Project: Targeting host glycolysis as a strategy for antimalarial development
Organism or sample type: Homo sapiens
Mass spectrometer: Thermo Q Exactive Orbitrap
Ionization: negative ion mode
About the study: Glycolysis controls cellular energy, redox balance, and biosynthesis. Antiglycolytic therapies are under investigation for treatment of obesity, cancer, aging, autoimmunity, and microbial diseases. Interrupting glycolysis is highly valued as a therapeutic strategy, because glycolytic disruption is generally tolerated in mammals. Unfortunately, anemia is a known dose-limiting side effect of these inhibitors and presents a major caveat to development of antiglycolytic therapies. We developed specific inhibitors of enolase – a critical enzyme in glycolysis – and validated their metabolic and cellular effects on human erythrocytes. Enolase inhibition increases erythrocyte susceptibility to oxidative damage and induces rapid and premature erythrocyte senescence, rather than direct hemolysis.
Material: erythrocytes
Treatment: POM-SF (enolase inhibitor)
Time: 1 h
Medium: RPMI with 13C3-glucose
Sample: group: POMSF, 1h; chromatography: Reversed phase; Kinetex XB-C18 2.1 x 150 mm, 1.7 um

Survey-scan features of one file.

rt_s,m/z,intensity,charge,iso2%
5,75.007,7.8e5,-,-
5,60.018,2.5e4,-,-
7,83.023,1.1e6,-,-
8,60.016,1.4e6,-,-
8,74.023,2.5e5,-,-
10,60.018,2.5e4,-,-
12,60.016,1.4e6,-,-
12,83.023,1.1e6,-,-
12,162.102,9.4e3,-,-
16,68.012,1.5e6,-,-
16,98.023,8.0e5,-,-
16,75.007,7.8e5,-,-
17,83.023,1.3e6,-,-
17,85.003,8.9e5,-,-
17,65.997,3.0e5,-,-
17,92.024,2.8e5,-,-
17,74.023,2.6e5,-,-
17,91.028,1.0e5,-,-
17,136.050,9.7e4,-,-
17,318.974,8.9e3,-,-
17,60.016,1.5e6,1,-
17,109.998,1.1e4,-,-
17,116.919,9.9e3,-,-
17,88.047,9.8e3,-,-
17,197.092,9.0e3,-,-
17,237.973,8.8e3,-,-
18,75.007,7.6e5,-,-
18,72.991,4.6e5,-,-
18,147.029,9.3e3,-,-
19,60.015,1.5e6,1,-
19,68.012,1.5e6,-,-
19,98.023,7.0e5,-,-
19,328.058,8.7e3,-,-
21,83.023,1.2e6,-,-
22,60.017,5.0e4,-,-
22,237.973,9.5e3,-,-
23,98.023,6.6e5,-,-
23,74.023,2.4e5,-,-
24,85.003,8.5e5,-,-
25,106.979,9.9e3,-,-
28,68.012,1.5e6,-,-
28,75.007,7.7e5,-,-
28,136.050,1.0e5,-,-
28,165.029,8.8e3,-,-
29,188.971,9.8e3,-,-
30,83.023,1.2e6,-,-
32,60.016,1.3e6,-,-
33,85.003,8.1e5,-,-
33,74.023,2.4e5,-,-
34,83.023,1.2e6,-,-
34,75.007,7.8e5,-,-
34,152.045,5.9e4,-,-
34,60.987,9.4e3,-,-
35,60.016,1.6e6,-,-
35,165.058,1.0e4,-,-
35,434.265,9.7e3,-,-
36,85.003,7.0e5,-,-
38,115.075,1.4e5,-,-
39,125.927,9.1e3,-,-
39,134.895,8.7e3,-,-
40,85.003,7.8e5,-,-
41,60.016,1.5e6,1,-
41,83.023,1.1e6,-,-
41,204.085,2.3e4,-,-
41,173.081,9.8e3,-,-
42,68.013,2.0e4,-,-
43,237.973,9.1e3,-,-
44,203.082,1.6e5,-,-
44,60.018,2.5e4,-,-
47,68.012,1.5e6,-,-
47,115.997,9.4e3,-,-
48,83.023,1.2e6,-,-
48,85.003,8.5e5,-,-
48,75.007,7.8e5,-,-
48,108.019,1.5e5,-,-
48,136.050,9.9e4,-,-
48,208.061,8.9e3,-,-
48,177.058,8.7e3,-,-
49,60.018,3.2e4,-,-
49,165.058,9.4e3,-,-
50,83.023,1.1e6,-,-
53,85.003,8.2e5,-,-
54,60.016,1.6e6,-,-
54,68.012,1.5e6,-,-
54,75.007,8.0e5,-,-
54,98.023,7.2e5,-,-
54,74.023,2.6e5,-,-
54,155.070,9.3e3,-,-
54,275.966,8.8e3,-,-
55,68.012,1.3e6,-,-
57,83.023,1.2e6,-,-
58,68.012,1.6e6,-,-
58,83.023,1.2e6,-,-
58,85.003,8.8e5,-,-
58,74.023,2.3e5,-,-
61,83.023,1.1e6,-,-
61,187.071,8.9e3,-,-
63,98.023,7.8e5,-,-
63,72.991,5.2e5,-,-
63,106.039,2.2e5,-,-
63,215.041,1.1e4,-,-
63,173.056,8.7e3,-,-
64,60.018,2.7e4,-,-
65,68.012,1.4e6,-,-
65,75.007,8.2e5,-,-
65,305.068,1.4e5,2,-
65,91.028,1.0e5,-,-
65,354.061,8.1e4,-,-
65,338.066,3.3e4,-,-
65,83.023,1.3e6,-,-
65,611.144,1.7e5,1,10
65,108.019,1.7e5,-,-
65,211.928,9.6e4,-,-
65,210.931,6.3e4,-,-
65,565.047,2.8e4,-,-
65,263.009,1.6e4,-,-
65,606.074,1.5e4,-,-
66,134.893,7.9e6,-,-
66,136.890,2.6e6,-,-
66,135.893,8.9e5,-,-
66,197.807,8.1e5,-,-
66,195.810,6.5e5,-,-
66,92.926,4.0e5,-,-
66,199.804,4.0e5,-,-
66,132.899,4.0e5,-,-
66,137.890,2.7e5,-,-
66,425.080,1.6e5,-,-
66,300.048,5.0e4,-,-
67,146.044,6.9e6,1,-
67,132.029,5.7e6,1,-
67,195.050,4.8e6,1,-
67,96.968,2.5e6,-,-
67,89.023,1.5e6,-,-
67,163.839,1.1e6,-,-
67,165.836,1.0e6,-,-
67,128.034,1.0e6,1,-
67,191.055,6.0e5,-,-
67,162.841,5.5e5,-,-
67,165.039,5.3e5,-,-
67,164.838,4.6e5,-,-
67,259.022,3.5e5,1,29
67,167.833,3.5e5,-,-
67,160.841,3.5e5,-,-
67,88.039,2.9e5,-,-
67,318.076,2.3e5,-,-
67,166.834,1.9e5,-,-
67,133.013,1.9e5,-,-
67,102.054,1.7e5,-,-
67,262.032,1.7e5,-,-
67,171.005,1.6e5,-,-
67,203.066,1.3e5,-,-
67,115.002,1.2e5,-,-
67,147.028,1.0e5,-,-
67,260.088,9.5e4,-,-
67,261.038,9.4e4,-,-
67,229.011,8.9e4,-,-
67,250.093,7.3e4,-,-
67,217.082,6.4e4,-,-
67,233.077,5.9e4,-,-
67,247.093,5.9e4,-,-
67,171.040,5.4e4,-,-
67,231.018,5.3e4,-,-
67,274.104,4.9e4,-,-
67,189.051,3.5e4,-,-
67,78.957,9.9e5,-,-
67,142.971,5.8e5,-,-
67,154.927,5.3e5,-,-
67,177.039,4.3e5,-,-
67,162.838,3.5e5,-,-
67,200.931,3.3e5,-,-
67,204.004,3.1e5,-,-
67,290.088,2.7e5,-,-
67,189.988,2.3e5,-,-
67,225.986,1.5e5,-,-
67,99.924,1.4e5,-,-
67,105.018,1.2e5,-,-
67,206.001,9.7e4,-,-
67,193.034,6.9e4,-,-
67,140.011,4.5e4,-,-
68,150.885,1.5e6,-,-
68,152.882,1.4e6,-,-
68,131.045,5.1e5,-,-
68,104.033,3.7e5,-,-
68,181.037,1.5e5,-,-
69,92.926,1.7e7,-,-
69,94.923,1.1e7,-,-
69,96.920,1.9e6,-,-
69,284.775,1.5e6,-,-
69,286.772,1.1e6,-,-
69,282.777,9.1e5,-,-
69,300.749,6.8e5,-,-
69,226.816,6.1e5,-,-
69,224.818,3.9e5,-,-
69,166.859,3.1e5,-,-
69,168.856,3.1e5,-,-
69,189.004,1.2e5,-,-
69,102.955,4.3e6,-,-
69,108.900,3.0e6,-,-
69,110.897,2.0e6,-,-
69,112.984,1.4e6,-,-
69,104.952,1.4e6,-,-
69,146.982,7.2e5,-,-
69,118.929,6.2e5,-,-
69,203.020,5.5e5,-,-
69,157.010,3.9e5,-,-
69,112.894,2.7e5,-,-
69,184.959,2.7e5,-,-
69,148.979,2.6e5,-,-
69,242.918,2.3e5,-,-
69,266.963,2.3e5,-,-
69,258.892,2.0e5,-,-
69,120.926,2.0e5,-,-
69,282.937,1.9e5,-,-
69,205.017,1.9e5,-,-
69,272.908,1.9e5,-,-
69,316.851,1.8e5,-,-
69,256.934,1.8e5,-,-
69,174.930,1.7e5,-,-
69,340.895,1.7e5,-,-
69,330.866,1.7e5,-,-
69,248.863,1.6e5,-,-
69,250.860,1.6e5,-,-
69,348.837,1.5e5,-,-
69,161.993,1.3e5,-,-
69,356.869,1.1e5,-,-
69,201.037,1.1e5,-,-
69,346.840,1.1e5,-,-
69,274.905,1.1e5,-,-
69,348.966,1.0e5,-,-
69,258.931,9.5e4,-,-
69,218.993,9.4e4,-,-
69,131.000,7.0e4,-,-
69,197.021,4.6e4,-,-
70,218.042,1.6e7,1,32
70,215.032,1.5e7,1,32
70,116.971,6.7e6,1,34
70,127.000,5.8e6,-,-
70,145.060,3.0e6,1,-
70,132.945,1.2e6,-,-
70,79.955,1.2e6,-,-
70,225.061,1.1e6,-,-
70,228.071,1.1e6,-,-
70,216.027,7.3e5,-,-
70,124.006,6.9e5,-,-
70,171.026,6.4e5,-,-
70,272.098,6.2e5,-,-
70,213.016,5.9e5,-,-
70,269.088,5.0e5,-,-
70,209.004,4.7e5,-,-
70,134.942,4.0e5,-,-
70,79.955,3.4e5,-,-
70,198.975,3.3e5,-,-
70,349.105,3.3e5,-,-
70,76.986,2.9e5,-,-
70,450.985,2.7e5,-,-
70,213.048,2.4e5,-,-
70,363.037,2.2e5,-,-
70,461.014,2.2e5,-,-
70,466.959,2.0e5,-,-
70,364.939,1.8e5,-,-
70,128.958,1.8e5,-,-
70,452.982,1.7e5,-,-
70,354.911,1.6e5,-,-
70,194.988,1.4e5,-,-
70,380.914,1.3e5,-,-
70,435.011,1.2e5,-,-
70,436.969,1.2e5,-,-
70,298.949,1.1e5,-,-
70,276.991,1.1e5,-,-
70,152.045,9.5e4,-,-
70,115.030,9.0e4,-,-
70,526.915,8.5e4,-,-
70,134.035,8.2e4,-,-
70,148.050,7.7e4,-,-
70,216.946,7.7e4,-,-
70,186.037,6.8e4,-,-
71,237.091,1.6e8,1,4
71,319.094,1.0e7,1,5
71,89.023,1.0e7,1,1
71,295.050,8.6e6,1,38
71,182.065,7.0e6,1,-
71,179.055,6.6e6,1,-
71,311.024,4.3e6,1,41
71,61.987,4.1e6,-,-
71,335.068,3.8e6,1,9
71,305.078,3.7e6,-,-
71,235.075,3.2e6,1,27
71,497.171,2.8e6,1,7
71,306.076,2.5e6,1,4
71,92.033,1.7e6,-,-
71,71.012,1.6e6,1,-
71,122.974,1.5e6,-,-
71,513.145,1.4e6,1,16
71,321.052,1.4e6,-,-
71,420.164,1.3e6,-,-
71,417.154,1.3e6,1,-
71,164.054,1.2e6,-,-
71,161.044,1.2e6,1,-
71,87.007,1.1e6,-,-
71,119.033,1.1e6,-,-
71,238.089,9.9e5,-,-
71,120.037,9.8e5,-,-
71,242.087,9.5e5,-,-
71,401.097,9.3e5,1,-
71,269.081,9.0e5,-,-
71,475.189,9.0e5,1,-
71,113.023,8.8e5,-,-
71,101.023,8.5e5,-,-
71,116.033,8.5e5,-,-
71,251.070,6.3e5,-,-
71,253.086,6.2e5,-,-
71,74.022,6.0e5,-,-
71,102.026,6.0e5,-,-
71,377.053,5.8e5,-,-
71,393.027,5.5e5,-,-
71,143.034,5.4e5,-,-
71,328.058,5.1e5,-,-
71,387.082,4.4e5,-,-
71,475.029,3.6e5,-,-
71,571.104,3.5e5,-,-
71,403.055,3.4e5,-,-
71,180.049,3.4e5,-,-
71,90.017,3.1e5,-,-
71,227.064,2.9e5,-,-
71,555.130,2.8e5,-,-
71,118.049,2.5e5,-,-
71,395.024,2.3e5,-,-
71,483.100,2.3e5,-,-
71,131.033,2.2e5,-,-
71,344.032,2.2e5,-,-
71,122.043,2.1e5,-,-
71,379.050,2.1e5,-,-
71,379.011,2.1e5,-,-
71,130.049,2.1e5,-,-
71,149.044,2.0e5,-,-
71,573.101,1.9e5,-,-
71,459.055,1.8e5,-,-
71,485.058,1.7e5,-,-
71,136.050,1.7e5,-,-
71,362.129,1.5e5,-,-
71,134.044,1.5e5,-,-
71,224.978,1.4e5,-,-
71,85.028,1.3e5,-,-
71,129.018,1.3e5,-,-
71,136.006,1.3e5,-,-
71,409.001,1.2e5,-,-
71,93.972,1.1e5,-,-
71,114.054,1.1e6,-,-
71,417.071,8.7e5,-,-
71,88.039,7.1e5,-,-
71,499.074,4.8e5,-,-
71,130.061,3.1e5,-,-
71,515.048,2.7e5,-,-
71,433.045,1.5e5,-,-
71,587.078,1.2e5,-,-
71,346.055,1.2e5,-,-
71,188.020,1.0e5,-,-
71,314.924,7.8e4,-,-
72,78.984,6.0e6,-,-
72,63.961,2.7e6,-,-
72,94.979,2.4e6,-,-
72,647.034,9.8e4,-,-
73,116.070,3.3e6,-,-
73,180.065,2.0e6,1,-
73,138.055,1.0e6,-,-
73,148.042,8.7e5,-,-
73,132.011,7.6e5,-,-
73,368.982,6.7e5,1,69
73,198.074,6.7e5,-,-
73,256.059,5.9e5,-,-
73,310.150,3.5e5,-,-
73,313.161,3.4e5,-,-
73,174.029,3.4e5,-,-
73,214.048,1.5e5,-,-
73,182.044,1.3e5,-,-
73,373.024,1.2e5,-,-
73,299.043,9.9e4,-,-
73,401.991,7.9e4,-,-
73,388.951,6.2e4,-,-
73,91.029,6.0e4,-,-
73,200.031,5.0e4,-,-
73,130.086,1.2e7,1,-
73,60.016,5.7e6,-,-
73,94.923,4.3e6,-,-
73,108.900,1.8e6,-,-
73,410.221,1.1e6,1,29
73,110.897,1.1e6,-,-
73,188.045,1.0e6,-,-
73,212.090,9.3e5,-,-
73,275.054,9.2e5,-,-
73,154.061,8.4e5,1,-
73,612.343,7.9e5,1,-
73,173.103,6.3e5,-,-
73,353.008,5.2e5,-,-
73,277.051,3.8e5,-,-
73,190.042,3.7e5,-,-
73,428.938,3.4e5,-,-
73,355.005,3.2e5,-,-
73,426.941,3.1e5,-,-
73,384.956,2.7e5,-,-
